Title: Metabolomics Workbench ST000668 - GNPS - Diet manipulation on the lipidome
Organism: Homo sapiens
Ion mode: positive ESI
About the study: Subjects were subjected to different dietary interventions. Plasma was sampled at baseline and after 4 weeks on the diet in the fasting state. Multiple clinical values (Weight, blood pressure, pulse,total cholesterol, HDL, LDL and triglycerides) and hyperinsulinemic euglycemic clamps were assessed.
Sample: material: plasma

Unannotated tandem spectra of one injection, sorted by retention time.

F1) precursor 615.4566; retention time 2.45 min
m/z	relative abundance
545.4005	100
589.3231	30
589.4266	86
615.4555	40

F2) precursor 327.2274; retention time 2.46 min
m/z	relative abundance
137.0201	2
139.0614	4
174.0307	4
189.0463	5
283.2635	1
300.2863	32
321.2068	2
327.2240	100

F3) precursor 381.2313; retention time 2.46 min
m/z	relative abundance
300.2878	21
321.2086	13
327.0750	5
327.2252	88
327.3427	6
339.2184	100
357.2324	12

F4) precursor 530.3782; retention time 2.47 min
m/z	relative abundance
124.9988	5
184.0723	79
341.3046	6
506.3565	18
524.3686	100
530.3751	13

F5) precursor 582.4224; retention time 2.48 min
m/z	relative abundance
184.0706	8
341.3034	6
487.2748	71
503.2484	8
506.3577	4
524.3664	58
546.3486	100
546.4050	6
562.3218	38
582.4201	5

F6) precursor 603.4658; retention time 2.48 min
m/z	relative abundance
184.0723	11
300.2908	6
321.2083	6
339.2184	26
341.3041	4
487.2759	61
503.2490	7
506.3614	6
524.3682	92
546.3489	100
562.3247	35
562.4100	4
582.4194	6
603.4617	23

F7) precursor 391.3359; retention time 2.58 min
m/z	relative abundance
56.8979	7
71.0875	15
149.0222	100
167.0412	12
195.1214	28

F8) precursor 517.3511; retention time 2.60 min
m/z	relative abundance
149.0237	64
167.0389	7
167.0544	4
191.0709	9
195.1231	11
209.0782	21
239.1491	33
391.3436	9
435.2770	12
435.3405	12
435.3807	15
480.3467	25
480.4241	98
517.3435	100

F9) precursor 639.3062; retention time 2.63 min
m/z	relative abundance
337.0233	2
338.0269	2
394.0862	2
395.0896	2
413.3213	25
526.1816	4
527.1844	10
582.2433	9
583.2467	38
622.3120	5
639.3096	100

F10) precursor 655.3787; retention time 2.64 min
m/z	relative abundance
525.1791	6
526.1829	15
581.2418	16
582.2438	59
637.3043	12
638.3053	100
639.3160	7
639.9570	4

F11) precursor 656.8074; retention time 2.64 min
m/z	relative abundance
337.0228	8
338.0266	4
393.0851	7
394.0884	7
470.1198	5
525.1778	15
526.1824	34
527.1845	7
581.2411	34
582.2453	100
583.2472	31
584.2500	8
637.3039	48
638.3073	72
639.3109	82
640.3129	22
654.3289	6

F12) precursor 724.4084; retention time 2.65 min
m/z	relative abundance
88.1131	21
525.1786	1
526.1813	2
527.1827	2
581.2405	6
582.2448	5
583.2465	9
584.2490	3
637.3027	13
638.3059	4
639.3104	17
640.3113	6
654.3306	2
656.3326	2
659.2839	17
660.2870	2
724.4082	100

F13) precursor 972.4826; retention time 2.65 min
m/z	relative abundance
581.2421	13
637.3031	100
638.3106	24
654.3307	41
655.3350	7
724.4086	6
972.4823	22

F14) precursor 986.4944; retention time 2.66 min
m/z	relative abundance
581.2408	19
637.3042	100
638.3071	19
654.3298	11
682.3621	31
683.3644	5

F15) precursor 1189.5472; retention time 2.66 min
m/z	relative abundance
553.2548	100
581.2404	10
637.3045	68
638.3080	11
654.3305	11
682.3605	52
683.3672	7
972.4905	5
1189.5521	62

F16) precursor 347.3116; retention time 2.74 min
m/z	relative abundance
247.2421	11
265.2528	14
282.2791	100

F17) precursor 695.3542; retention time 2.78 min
m/z	relative abundance
59.0629	10
337.0229	2
393.0848	2
469.1165	1
525.1793	6
581.2414	19
637.3037	28
695.3578	100

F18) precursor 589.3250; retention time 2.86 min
m/z	relative abundance
59.0618	34
119.0833	8
263.1266	11
397.1989	12
411.1789	6
531.2723	100
553.2550	37
576.3294	35
589.3255	41

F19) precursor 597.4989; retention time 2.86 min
m/z	relative abundance
263.1235	7
397.1978	11
411.1775	6
531.2717	100
553.2568	40
576.3293	34
589.3246	77

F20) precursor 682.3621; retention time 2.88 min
m/z	relative abundance
525.1786	8
581.2397	34
637.3031	82
654.3278	9
659.2865	100
682.3610	85

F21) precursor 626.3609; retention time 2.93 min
m/z	relative abundance
88.1122	11
184.0716	8
353.2650	5
466.3292	14
510.3899	100
626.3578	73

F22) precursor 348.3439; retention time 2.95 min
m/z	relative abundance
71.0981	7
135.1177	6
170.1532	11
177.1636	9
191.1703	11
239.2332	10
265.2521	20
282.2045	9
282.2778	100
299.2879	7
308.2951	16
313.2702	24
325.2081	10
325.2748	60
325.3127	17
331.2779	7
331.2899	8
348.3481	26

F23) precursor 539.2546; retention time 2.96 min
m/z	relative abundance
131.0840	6
144.0565	4
159.0790	46
175.0162	10
184.0723	100
231.0785	5
253.1179	4
282.2779	25
313.2694	14
325.2722	17
331.2826	5
348.3282	4
483.1861	7
503.4071	4
520.3794	20
521.3768	10
521.4207	7
539.2562	74

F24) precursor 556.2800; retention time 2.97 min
m/z	relative abundance
159.0793	40
175.0138	8
184.0726	17
231.0768	7
373.0993	6
483.1927	11
520.3770	4
538.3840	63
539.2543	100
539.3872	25

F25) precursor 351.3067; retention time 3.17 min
m/z	relative abundance
253.2527	7
267.1762	2
271.2616	2
302.3088	3
327.2885	44
341.2367	14
345.2961	7
351.3058	100

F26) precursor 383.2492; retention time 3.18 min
m/z	relative abundance
253.2507	17
271.2647	5
327.2881	100
341.2359	20
345.2993	55
351.3077	37
359.2469	10
362.3237	7
383.2540	9

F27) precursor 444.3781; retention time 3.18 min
m/z	relative abundance
59.0620	25
253.2505	13
327.2221	14
327.2884	96
341.2345	100
342.2396	11
345.2303	10
345.2976	50
351.3083	38
359.2471	56
360.2484	9
362.3250	7
383.2491	28
383.2804	28
383.3343	11
401.2520	10
401.2952	10
444.3755	8

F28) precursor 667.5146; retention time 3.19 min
m/z	relative abundance
219.1733	100
341.2343	8
359.2460	4
554.2582	9
597.3970	39
597.4483	5
607.4968	7
667.5170	20

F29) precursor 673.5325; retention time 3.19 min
m/z	relative abundance
219.1728	100
327.2171	9
327.2880	6
329.2419	76
341.2350	19
345.2308	9
345.2998	5
359.2461	14
367.2812	14
383.2498	5
383.2808	7
554.2575	17
580.3718	7
597.3956	66
597.4479	11
607.4933	17
667.5174	60
673.5317	36

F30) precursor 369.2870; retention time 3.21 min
m/z	relative abundance
149.0216	8
236.2465	5
253.2483	5
254.2544	18
272.2641	11
327.2860	6
328.2910	100
341.2342	7
345.3024	5
346.3026	51
363.2546	14
363.3087	4
363.3296	10
369.2867	96

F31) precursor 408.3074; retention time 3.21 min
m/z	relative abundance
81.0193	8
149.0226	28
164.1020	6
206.1514	7
221.1725	11
236.1603	22
248.1590	6
250.1764	47
254.2547	14
266.1720	17
328.2907	80
341.0958	6
346.3037	44
362.3001	12
363.3320	6
369.2867	100
406.2915	9
408.3084	35

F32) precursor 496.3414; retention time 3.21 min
m/z	relative abundance
149.0226	16
178.1219	8
184.0741	8
236.1603	21
250.1762	55
254.2525	12
264.1902	15
266.1692	16
328.2907	59
346.3015	36
362.2950	10
363.3314	14
369.2856	69
406.2902	11
408.3077	34
413.2637	100
443.3216	7
496.3369	27

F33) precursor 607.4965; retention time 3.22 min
m/z	relative abundance
219.1732	60
220.1758	71
221.1800	33
236.1626	5
250.1776	15
328.2912	16
341.2343	12
346.3027	10
359.2465	6
369.2876	38
406.2910	6
408.3069	14
413.2659	38
496.3386	16
582.3687	8
599.4076	57
599.4624	100
607.4968	10

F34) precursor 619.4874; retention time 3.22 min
m/z	relative abundance
219.1727	28
220.1762	30
221.1794	10
236.1575	5
250.1772	7
328.2917	13
339.2494	12
341.2328	11
346.3011	11
369.2839	16
408.3057	8
413.2639	24
496.3333	4
582.3701	8
599.4075	20
599.4604	62
607.4959	16
619.4903	100

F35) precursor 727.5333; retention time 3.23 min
m/z	relative abundance
220.1755	4
327.2186	7
339.2489	4
341.2350	12
345.2312	5
359.2459	6
383.2477	7
443.2664	21
599.4051	5
599.4617	14
607.4954	19
619.3305	12
619.4893	39
667.5162	100

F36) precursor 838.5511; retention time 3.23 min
m/z	relative abundance
184.0715	11
327.2204	8
341.2339	8
345.2300	6
359.2456	5
383.2483	6
443.2663	16
599.4622	7
607.4960	15
619.3310	6
619.4883	18
667.5175	100
727.5561	14
802.5347	19
820.5468	25
838.5567	35

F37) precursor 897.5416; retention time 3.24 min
m/z	relative abundance
184.0719	22
443.2673	14
553.2539	91
599.4673	6
607.4964	12
619.3306	6
619.4861	16
667.5147	100
712.4536	7
727.5458	11
802.5356	58
820.5477	74
838.5555	85
897.5529	19

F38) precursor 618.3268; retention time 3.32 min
m/z	relative abundance
149.0224	98
167.0336	14
191.0695	6
209.0799	6
279.1583	9
367.2802	100
391.2818	24
618.3273	42

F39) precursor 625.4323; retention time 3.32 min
m/z	relative abundance
149.0233	26
167.0322	8
191.0701	6
209.0786	5
279.1588	7
367.2812	90
391.2815	21
618.3289	100
618.4757	12
625.4282	86

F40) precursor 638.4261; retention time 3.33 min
m/z	relative abundance
59.0618	36
367.2804	40
391.2832	9
618.3284	60
618.4751	7
625.3027	6
625.4310	100
638.4249	46

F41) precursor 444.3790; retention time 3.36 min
m/z	relative abundance
59.0622	84
253.2509	19
271.2615	8
327.2881	100
342.2396	4
345.2991	52
362.3221	13
444.3783	26

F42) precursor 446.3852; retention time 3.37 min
m/z	relative abundance
59.0631	7
253.2506	14
271.2605	5
313.3083	6
327.2876	100
331.3187	5
342.2366	9
345.2984	60
360.2538	6
362.3023	8
362.3221	6
444.3766	67

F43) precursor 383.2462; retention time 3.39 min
m/z	relative abundance
59.0604	5
121.1029	4
130.9355	6
135.1185	11
157.0994	5
284.2893	61
323.2169	7
325.2971	5
329.1573	9
329.2396	100
329.2649	5
329.2930	10
329.3289	16
341.2352	62
359.2494	32

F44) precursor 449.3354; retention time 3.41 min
m/z	relative abundance
59.0611	49
228.1934	5
236.1608	5
250.1769	6
301.1418	8
383.3307	5
391.2824	8
408.3098	7
413.2654	100
431.3832	36
449.3326	8

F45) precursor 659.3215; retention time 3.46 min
m/z	relative abundance
581.2745	7
637.3130	100
654.3315	14

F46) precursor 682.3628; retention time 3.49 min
m/z	relative abundance
149.0219	100
167.0324	24
191.0681	7
209.0792	13
279.1565	20
284.2957	13
385.3315	11
391.2822	80
425.3213	44
436.3427	55
637.3047	9
637.3415	23
682.3600	72

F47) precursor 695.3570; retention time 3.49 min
m/z	relative abundance
59.0612	26
149.0215	48
167.0314	17
209.0773	8
279.1586	15
284.2949	19
353.1853	8
385.3322	10
391.2813	84
425.3204	51
436.3390	55
580.5373	8
581.2740	9
637.3117	10
637.3440	32
682.3603	100
682.3917	36
695.3538	54

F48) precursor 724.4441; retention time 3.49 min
m/z	relative abundance
88.1122	7
149.0218	8
167.0321	5
191.0698	3
209.0791	4
279.1546	10
284.2919	6
353.1853	4
391.2813	32
403.3506	4
425.3217	24
436.3410	29
637.3359	21
682.3622	58
695.3648	64
724.4381	100

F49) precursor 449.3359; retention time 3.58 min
m/z	relative abundance
59.0620	69
301.1385	5
413.2639	100
429.2358	9
449.3345	18

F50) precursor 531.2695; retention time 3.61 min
m/z	relative abundance
119.0852	40
133.0636	14
381.2963	100
397.1999	7
531.2725	30

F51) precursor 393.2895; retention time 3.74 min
m/z	relative abundance
149.0224	37
150.0255	28
151.0281	21
167.0319	6
168.0358	5
267.2670	16
285.2798	5
298.3096	100
341.3044	98
359.3134	39
365.3234	21
376.3415	6
393.2910	11

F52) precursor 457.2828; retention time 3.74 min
m/z	relative abundance
149.0224	34
150.0255	37
151.0278	21
167.0324	8
168.0370	7
169.0361	8
267.2653	17
285.2788	8
298.3085	100
341.2368	13
341.3034	85
359.2526	6
359.3136	51
365.3193	20
376.3352	9
393.2917	31
415.3022	7
457.2818	23

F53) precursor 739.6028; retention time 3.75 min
m/z	relative abundance
298.3093	22
341.2307	5
341.3038	26
359.3158	12
381.2957	100
393.2866	5
401.2269	4
413.2664	5
457.2826	8
457.3406	4
541.1564	14
597.2164	21
653.2778	93
653.3586	7
670.3052	18
739.5997	6

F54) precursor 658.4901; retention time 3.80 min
m/z	relative abundance
133.0633	3
177.0900	34
459.2580	4
658.4860	100

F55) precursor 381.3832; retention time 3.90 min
m/z	relative abundance
135.1139	3
165.1615	7
175.1452	5
301.2872	12
319.2115	5
319.2456	8
319.2979	57
336.3245	17
381.3796	100

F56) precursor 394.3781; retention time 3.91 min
m/z	relative abundance
59.0620	13
149.0225	100
167.0327	9
279.1601	6
391.2817	21

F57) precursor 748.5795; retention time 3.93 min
m/z	relative abundance
149.0225	6
209.0790	6
279.1579	6
358.3071	14
363.1696	6
391.2831	27
413.2640	100
419.2322	4
475.2981	6
478.2250	4
478.3857	61
492.4006	16
748.5792	8

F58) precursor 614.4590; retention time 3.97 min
m/z	relative abundance
149.0221	4
177.0891	26
209.0795	5
261.2177	5
279.1566	9
279.2300	78
291.2369	4
293.2448	6
391.2819	64
417.3729	4
436.3411	94
447.3470	6
523.4472	6
541.4566	13
559.4677	100
576.4208	5
576.4957	75
614.4603	44

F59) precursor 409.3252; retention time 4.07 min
m/z	relative abundance
149.0222	100
150.0252	49
167.0327	15
168.0367	10
280.1613	9
381.2987	7
381.3829	9
392.2863	35
409.3282	15

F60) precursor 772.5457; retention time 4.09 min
m/z	relative abundance
184.0724	55
297.2784	8
392.2852	16
409.3302	8
430.2412	4
430.3867	43
464.3711	6
754.5343	100
772.5448	94

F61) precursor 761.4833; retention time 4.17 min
m/z	relative abundance
179.1045	6
184.0714	7
219.1729	100
256.2616	8
326.3400	93
743.5313	7
744.4520	5
761.4820	70

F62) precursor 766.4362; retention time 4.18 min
m/z	relative abundance
179.1058	4
184.0732	7
219.1734	93
326.3406	48
688.3883	4
743.5432	14
744.4504	7
761.4806	100
761.5761	31

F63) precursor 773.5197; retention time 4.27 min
m/z	relative abundance
219.1723	14
430.3852	6
728.4601	5
745.4846	39
750.4419	100
773.5178	71

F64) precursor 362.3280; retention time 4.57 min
m/z	relative abundance
303.3029	11
321.3132	17
338.3394	100
362.3276	10

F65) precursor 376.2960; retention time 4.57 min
m/z	relative abundance
303.3039	9
321.3141	18
338.3400	100
362.3280	22

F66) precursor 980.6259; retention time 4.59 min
m/z	relative abundance
184.0717	9
643.2887	100
673.5239	4
804.5500	63
822.5592	57
980.6215	40

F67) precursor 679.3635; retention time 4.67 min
m/z	relative abundance
59.0632	9
509.1834	3
565.2451	2
621.3081	24
666.3655	19
679.3607	100

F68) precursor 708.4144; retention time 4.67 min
m/z	relative abundance
88.1135	14
621.3066	1
666.3633	1
679.3603	20
708.4114	100

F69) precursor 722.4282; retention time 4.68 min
m/z	relative abundance
102.1282	17
621.3068	20
708.4112	100
722.4260	95

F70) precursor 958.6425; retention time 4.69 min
m/z	relative abundance
509.1838	9
565.2460	12
621.3068	100
722.4262	4
958.6395	73

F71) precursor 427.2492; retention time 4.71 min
m/z	relative abundance
165.0887	19
175.0970	30
184.0744	25
194.9957	16
197.0090	26
198.9949	21
203.1230	16
213.0072	44
214.9847	88
229.0025	76
232.9951	77
234.9724	11
247.0100	100
273.0683	19
279.0979	25
281.0690	19
297.0521	13
297.0667	13

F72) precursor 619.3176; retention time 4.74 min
m/z	relative abundance
215.1410	5
223.0505	27
241.0626	4
271.2027	7
279.1121	14
335.1722	9
397.0601	5
453.1203	23
509.1822	67
565.2421	100
569.2411	7

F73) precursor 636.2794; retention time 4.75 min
m/z	relative abundance
223.0496	4
279.1131	4
453.1189	5
456.1293	5
509.1812	18
511.1873	10
512.1915	15
565.2462	25
568.2541	15
569.2403	5
624.3167	100

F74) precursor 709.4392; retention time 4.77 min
m/z	relative abundance
88.1127	61
89.1151	11
184.0723	31
453.1195	7
509.1825	18
569.2413	4
621.3080	15
659.2628	34
673.5234	100
